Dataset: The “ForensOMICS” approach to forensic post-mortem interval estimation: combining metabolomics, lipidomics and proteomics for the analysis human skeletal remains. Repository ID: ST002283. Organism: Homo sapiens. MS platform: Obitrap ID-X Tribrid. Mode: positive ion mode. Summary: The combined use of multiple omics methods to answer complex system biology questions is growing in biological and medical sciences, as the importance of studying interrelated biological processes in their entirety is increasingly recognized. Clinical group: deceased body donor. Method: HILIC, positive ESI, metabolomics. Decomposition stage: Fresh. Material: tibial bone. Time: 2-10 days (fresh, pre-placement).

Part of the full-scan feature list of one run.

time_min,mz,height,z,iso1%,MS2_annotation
9.21,118.086,4.1e5,1,8,
9.31,187.107,4.0e5,1,8,C8H15N2O3+
9.39,265.126,3.8e5,1,10,
9.43,194.089,4.1e5,1,7,
9.45,126.021,6.5e5,1,2,
9.45,169.985,6.0e5,-,-,
9.52,336.163,3.7e5,1,12,
9.57,226.951,7.6e5,-,-,
9.62,265.126,9.6e5,1,11,
9.69,126.054,3.8e5,-,-,
9.75,126.054,3.8e5,-,-,
9.80,132.076,2.2e6,1,4,C4H10N3O2+
9.81,307.137,7.6e5,1,12,
9.82,285.155,5.2e5,1,13,C12H21N4O4+
9.97,168.074,5.0e5,1,5,
10.00,253.126,3.6e5,1,10,
10.05,126.054,3.7e5,-,-,
10.29,228.181,3.9e5,-,-,C10H22N5O+
10.33,322.147,7.1e5,1,12,
10.33,130.158,3.9e5,-,-,
10.33,126.054,3.8e5,-,-,
10.38,494.810,4.9e5,-,-,
10.40,126.054,4.1e5,-,-,
10.41,130.158,4.0e5,1,11,
10.41,118.086,3.7e5,-,-,
10.42,156.149,4.1e5,-,-,C8H18N3+
10.47,156.149,2.5e6,1,9,C8H18N3+
10.47,130.158,3.9e5,-,-,
10.47,118.086,3.8e5,-,-,
10.56,126.054,5.0e5,-,-,
10.74,285.202,5.5e5,1,13,C12H25N6O2+
10.79,112.086,5.7e5,1,5,
10.81,130.158,3.7e5,-,-,
10.83,188.175,6.2e5,-,-,N1-Acetylspermidine; C9H21N3O [M+H]+
10.86,126.054,5.1e5,-,-,
11.05,126.055,4.6e5,-,-,
11.09,126.054,5.1e5,-,-,
11.24,188.150,5.3e5,1,8,C7H18N5O+
11.88,118.086,3.6e5,1,9,
12.07,125.986,4.1e5,-,-,
12.17,125.986,4.6e5,-,-,
12.34,125.986,4.1e5,-,-,
12.42,125.986,4.2e5,-,-,
12.51,126.054,9.1e5,-,-,
12.80,125.986,3.7e5,-,-,
12.98,151.035,4.3e5,1,4,
13.19,126.054,1.1e6,-,-,
13.73,125.986,4.5e6,1,3,
13.73,167.012,9.3e5,1,5,
13.73,214.917,7.0e5,1,4,
13.73,255.943,6.7e5,1,7,
13.73,282.904,4.3e5,-,-,
13.74,143.996,9.7e5,1,4,
13.74,232.927,5.3e5,1,5,
